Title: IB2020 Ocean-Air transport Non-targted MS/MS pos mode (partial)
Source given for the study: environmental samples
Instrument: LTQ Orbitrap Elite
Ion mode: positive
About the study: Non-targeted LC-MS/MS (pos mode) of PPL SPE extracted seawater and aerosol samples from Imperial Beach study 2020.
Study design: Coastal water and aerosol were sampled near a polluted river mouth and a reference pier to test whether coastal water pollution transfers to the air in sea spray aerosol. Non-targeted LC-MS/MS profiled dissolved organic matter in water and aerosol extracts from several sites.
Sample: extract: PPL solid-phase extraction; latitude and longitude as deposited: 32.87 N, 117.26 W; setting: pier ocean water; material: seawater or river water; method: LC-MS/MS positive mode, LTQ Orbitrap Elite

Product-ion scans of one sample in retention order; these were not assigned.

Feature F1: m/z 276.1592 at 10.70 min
moz:275.0815, abundance:52
moz:275.9990, abundance:430
moz:276.0674, abundance:28
moz:276.0932, abundance:636
moz:276.1574, abundance:999
moz:276.2390, abundance:67

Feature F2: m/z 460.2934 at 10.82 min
moz:77.9635, abundance:39
moz:95.1330, abundance:37
moz:102.8853, abundance:34
moz:119.0851, abundance:236
moz:127.1231, abundance:42
moz:135.0792, abundance:90
moz:292.0786, abundance:77
moz:316.9958, abundance:41
moz:347.1385, abundance:136
moz:348.1441, abundance:371
moz:403.2015, abundance:175
moz:404.2054, abundance:999

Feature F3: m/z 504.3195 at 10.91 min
moz:54.0255, abundance:415
moz:59.9917, abundance:380
moz:98.9329, abundance:500
moz:123.1168, abundance:442
moz:145.1175, abundance:459
moz:147.8755, abundance:430
moz:169.0851, abundance:999
moz:247.0932, abundance:492
moz:275.7748, abundance:525
moz:282.7395, abundance:485
moz:353.8737, abundance:518
moz:448.0851, abundance:582
moz:448.1603, abundance:457
moz:452.4680, abundance:434
moz:497.7959, abundance:483

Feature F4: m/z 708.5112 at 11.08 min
moz:54.0776, abundance:278
moz:55.0691, abundance:288
moz:59.0760, abundance:334
moz:148.8126, abundance:329
moz:172.1988, abundance:383
moz:202.1033, abundance:335
moz:214.8649, abundance:331
moz:226.8782, abundance:399
moz:236.1504, abundance:539
moz:291.0588, abundance:369
moz:385.7049, abundance:397
moz:446.3483, abundance:489
moz:472.3619, abundance:646
moz:495.2618, abundance:999
moz:498.3747, abundance:666
moz:551.3284, abundance:949
moz:587.4045, abundance:369
moz:607.3744, abundance:652
moz:671.2155, abundance:318

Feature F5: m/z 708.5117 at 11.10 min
moz:90.0373, abundance:365
moz:104.0026, abundance:356
moz:107.8885, abundance:395
moz:112.9845, abundance:351
moz:126.8432, abundance:353
moz:170.0575, abundance:353
moz:175.1890, abundance:373
moz:213.0597, abundance:392
moz:236.1479, abundance:643
moz:253.1373, abundance:373
moz:288.2388, abundance:377
moz:326.0386, abundance:380
moz:472.3592, abundance:599
moz:488.4514, abundance:389
moz:498.3746, abundance:999

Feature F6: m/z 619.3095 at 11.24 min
moz:76.9491, abundance:9
moz:81.0354, abundance:11
moz:134.1550, abundance:9
moz:141.0429, abundance:10
moz:146.1062, abundance:10
moz:176.7841, abundance:10
moz:181.0824, abundance:26
moz:190.2307, abundance:10
moz:207.9473, abundance:10
moz:292.1463, abundance:11
moz:323.2540, abundance:16
moz:363.1791, abundance:24
moz:377.1916, abundance:56
moz:439.3372, abundance:33
moz:461.3226, abundance:115
moz:467.3710, abundance:19
moz:489.3483, abundance:34
moz:499.3560, abundance:25
moz:619.3011, abundance:999

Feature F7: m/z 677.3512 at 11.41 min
moz:59.8964, abundance:167
moz:106.9954, abundance:183
moz:129.8876, abundance:181
moz:150.1222, abundance:180
moz:151.1484, abundance:197
moz:153.1117, abundance:185
moz:165.0438, abundance:188
moz:195.0989, abundance:289
moz:211.0934, abundance:384
moz:246.3078, abundance:208
moz:292.7189, abundance:185
moz:302.2176, abundance:185
moz:306.9769, abundance:175
moz:360.9655, abundance:212
moz:421.2172, abundance:768
moz:421.3167, abundance:171
moz:470.7513, abundance:187
moz:478.2218, abundance:283
moz:489.3516, abundance:999
moz:505.3494, abundance:735

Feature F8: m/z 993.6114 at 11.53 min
moz:56.9638, abundance:20
moz:58.0761, abundance:19
moz:63.9710, abundance:18
moz:67.0432, abundance:23
moz:77.9738, abundance:21
moz:86.9397, abundance:19
moz:94.8887, abundance:20
moz:110.9891, abundance:22
moz:128.9525, abundance:20
moz:143.1827, abundance:20
moz:147.0650, abundance:29
moz:149.1631, abundance:19
moz:149.9295, abundance:18
moz:164.8386, abundance:31
moz:201.1126, abundance:37
moz:276.2073, abundance:21
moz:313.2357, abundance:94
moz:313.3706, abundance:21
moz:319.3784, abundance:22
moz:368.0222, abundance:20
moz:401.2154, abundance:32
moz:429.2963, abundance:22
moz:481.2755, abundance:195
moz:482.2770, abundance:24
moz:535.3211, abundance:170
moz:536.3246, abundance:23
moz:640.9993, abundance:21
moz:681.3797, abundance:116
moz:735.4164, abundance:53
moz:864.4130, abundance:21
moz:878.1636, abundance:21
moz:881.4657, abundance:29
moz:993.6059, abundance:999

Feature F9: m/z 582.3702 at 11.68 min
moz:282.2785, abundance:31
moz:327.0779, abundance:28
moz:329.0267, abundance:21
moz:397.1550, abundance:203
moz:467.2328, abundance:608
moz:537.3109, abundance:999

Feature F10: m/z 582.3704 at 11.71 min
moz:90.0021, abundance:21
moz:255.2326, abundance:20
moz:282.2781, abundance:125
moz:283.2831, abundance:125
moz:325.3213, abundance:38
moz:326.3246, abundance:29
moz:327.0779, abundance:34
moz:343.3297, abundance:43
moz:344.3354, abundance:81
moz:397.1546, abundance:177
moz:467.2327, abundance:629
moz:537.3105, abundance:999

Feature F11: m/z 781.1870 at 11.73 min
moz:64.8861, abundance:24
moz:70.0660, abundance:20
moz:109.8579, abundance:22
moz:115.9797, abundance:20
moz:162.9203, abundance:23
moz:241.7782, abundance:19
moz:277.0084, abundance:30
moz:346.8294, abundance:21
moz:353.6676, abundance:22
moz:363.8911, abundance:22
moz:427.3476, abundance:21
moz:458.2927, abundance:32
moz:480.3577, abundance:27
moz:500.1479, abundance:21
moz:520.1077, abundance:20
moz:551.7840, abundance:20
moz:555.2191, abundance:30
moz:634.9548, abundance:23
moz:781.1844, abundance:999

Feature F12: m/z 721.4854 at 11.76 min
moz:69.0056, abundance:27
moz:84.9112, abundance:23
moz:101.0072, abundance:22
moz:122.8546, abundance:22
moz:127.0385, abundance:43
moz:148.1091, abundance:25
moz:149.1872, abundance:27
moz:283.2267, abundance:53
moz:285.2397, abundance:48
moz:311.2584, abundance:28
moz:397.2724, abundance:220
moz:419.9736, abundance:23
moz:420.3925, abundance:24
moz:434.9429, abundance:26
moz:467.2607, abundance:351
moz:469.2751, abundance:553
moz:493.2757, abundance:289
moz:495.2894, abundance:140
moz:721.4836, abundance:999
